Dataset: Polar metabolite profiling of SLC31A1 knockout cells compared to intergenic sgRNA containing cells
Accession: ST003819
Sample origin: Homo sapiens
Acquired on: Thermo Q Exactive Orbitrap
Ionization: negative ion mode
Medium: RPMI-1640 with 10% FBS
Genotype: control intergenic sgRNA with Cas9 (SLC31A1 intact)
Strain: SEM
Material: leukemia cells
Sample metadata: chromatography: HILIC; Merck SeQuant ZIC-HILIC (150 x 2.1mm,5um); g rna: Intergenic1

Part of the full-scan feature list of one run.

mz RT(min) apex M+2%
588.075 11.98 1.4e5 -
340.982 11.98 1.0e5 -
303.999 11.98 9.8e4 -
228.921 11.98 8.9e4 -
128.980 11.98 8.6e4 -
110.970 12.00 4.9e5 -
306.015 12.00 3.9e5 -
114.020 12.00 3.1e5 -
86.025 12.00 3.0e5 -
277.001 12.00 2.6e5 -
305.062 12.00 2.4e5 -
402.925 12.00 2.3e5 -
200.953 12.00 2.2e5 -
388.949 12.00 1.1e5 -
232.010 12.00 9.8e4 -
156.944 12.00 8.5e4 -
308.955 12.00 8.5e4 -
132.995 12.02 4.0e5 -
204.980 12.02 2.9e5 -
202.941 12.02 2.7e5 -
197.911 12.02 2.3e5 -
454.871 12.02 2.3e5 -
114.984 12.02 1.5e5 -
227.932 12.02 1.2e5 -
322.971 12.02 1.2e5 -
263.950 12.02 1.0e5 -
136.936 12.02 9.8e4 -
186.965 12.02 9.2e4 -
300.914 12.04 1.3e6 -
226.932 12.04 1.2e6 -
154.947 12.04 1.1e6 -
76.970 12.04 8.1e5 -
282.957 12.04 6.7e5 -
221.939 12.04 6.6e5 -
128.968 12.04 4.7e5 17
149.954 12.04 3.2e5 -
281.961 12.04 1.6e5 -
306.925 12.04 1.6e5 -
418.959 12.04 1.5e5 -
312.930 12.04 1.4e5 -
